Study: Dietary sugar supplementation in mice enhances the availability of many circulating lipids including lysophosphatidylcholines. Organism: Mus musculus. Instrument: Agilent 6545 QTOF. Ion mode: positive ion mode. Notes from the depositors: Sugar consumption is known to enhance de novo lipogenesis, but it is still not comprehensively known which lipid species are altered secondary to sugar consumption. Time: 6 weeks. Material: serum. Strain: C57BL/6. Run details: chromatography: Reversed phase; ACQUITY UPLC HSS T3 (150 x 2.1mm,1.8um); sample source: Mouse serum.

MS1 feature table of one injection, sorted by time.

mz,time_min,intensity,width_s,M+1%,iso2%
990.7,4.49,3.0e2,5,-,-
760.5,4.49,3.0e2,6,-,-
767.5,4.50,4.1e2,11,-,-
498.3,4.50,1.6e3,9,-,-
460.5,4.50,4.5e2,7,-,-
337.3,4.51,5.3e2,9,-,-
265.3,4.51,5.2e2,10,-,-
336.3,4.51,4.1e2,7,-,-
394.3,4.52,1.5e3,8,25,-
804.5,4.52,4.2e2,15,-,-
214.9,4.52,3.0e2,5,-,-
459.5,4.53,1.3e3,9,-,-
354.3,4.53,1.2e3,10,36,-
416.4,4.53,5.2e2,8,-,-
722.5,4.55,1.4e3,9,40,-
290.2,4.55,7.4e2,7,-,-
644.5,4.55,1.2e3,11,43,-
595.4,4.55,4.1e2,15,-,-
543.4,4.55,3.8e2,3,-,-
588.8,4.55,3.5e2,3,-,-
595.9,4.56,3.7e2,10,-,-
1276.7,4.57,4.4e2,7,-,-
1474.7,4.57,2.5e2,3,-,-
287.2,4.59,4.9e2,6,-,-
573.4,4.59,4.9e2,10,-,-
704.9,4.59,4.0e2,10,-,-
568.3,4.59,4.0e2,7,-,-
456.2,4.61,4.3e2,8,-,-
600.5,4.63,1.6e3,16,-,-
286.3,4.63,4.3e2,8,-,-
533.3,4.64,1.3e3,10,39,-
370.1,4.64,4.6e2,7,-,-
672.3,4.64,7.2e2,11,42,-
383.2,4.65,6.4e2,7,-,-
601.5,4.67,6.2e2,16,-,-
293.1,4.67,4.9e2,12,-,-
228.2,4.67,3.6e2,7,-,-
551.3,4.68,4.4e2,9,-,-
562.3,4.69,1.5e3,10,47,-
579.3,4.69,4.7e2,10,-,-
1166.7,4.69,2.3e2,3,-,-
570.4,4.69,1.1e3,6,-,-
250.1,4.69,6.0e2,10,-,-
592.4,4.70,6.9e2,9,-,-
214.9,4.70,3.6e2,4,-,-
283.3,4.71,5.9e2,24,-,-
400.3,4.72,6.2e2,10,-,-
571.4,4.72,3.6e2,4,-,-
529.4,4.72,3.1e2,4,-,-
902.8,4.73,4.5e2,32,-,-
279.3,4.74,7.5e2,4,-,-
1040.6,4.74,3.6e2,8,-,-
279.3,4.77,1.1e3,3,-,-
1496.6,4.77,2.8e2,9,-,-
748.8,4.78,1.2e3,57,-,-
716.4,4.78,3.4e2,6,-,-
557.4,4.79,6.7e2,15,-,-
257.3,4.79,3.0e2,6,-,-
283.3,4.79,7.8e2,6,-,-
399.4,4.79,6.4e2,8,-,-
454.3,4.80,7.5e2,8,-,-
996.6,4.80,4.3e2,12,74,-
313.3,4.80,4.0e2,5,-,-
760.5,4.80,3.7e2,24,-,-
513.4,4.81,8.0e2,8,-,-
425.3,4.81,4.5e2,11,-,-
501.4,4.81,3.1e2,4,-,-
946.8,4.83,8.7e2,324,-,-
990.7,4.83,3.3e2,15,-,-
1276.7,4.83,3.2e2,11,-,-
814.8,4.84,2.8e2,5,-,-
572.4,4.84,3.3e2,4,-,-
327.2,4.84,3.0e2,9,-,-
546.4,4.89,1.7e3,9,39,-
678.5,4.90,3.4e2,4,-,-
694.3,4.92,8.6e2,8,-,-
412.9,4.92,4.4e2,17,-,-
716.3,4.92,2.6e2,5,-,-
952.6,4.93,5.9e2,14,-,-
478.3,4.93,4.4e2,6,-,-
214.9,4.93,3.5e2,4,-,-
892.5,4.93,3.4e2,19,-,-
544.3,4.94,3.3e2,7,-,-
572.4,4.97,3.3e2,6,-,-
502.4,4.98,1.4e3,9,-,-
848.5,4.99,3.6e2,12,-,-
908.6,5.00,5.3e2,18,-,-
1276.7,5.00,2.7e2,3,-,-
503.4,5.03,4.9e2,9,-,-
239.2,5.03,4.7e2,15,-,-
1078.8,5.03,3.2e2,3,-,-
1166.7,5.07,3.4e2,10,-,-
484.4,5.07,3.1e2,13,-,-
610.8,5.07,3.1e2,4,-,-
284.3,5.08,5.9e2,8,-,-
286.3,5.08,5.1e2,10,-,-
638.8,5.08,3.5e2,2,-,-
458.3,5.09,9.1e2,8,-,-
792.8,5.09,6.5e2,42,-,-
390.9,5.09,3.4e2,10,-,-
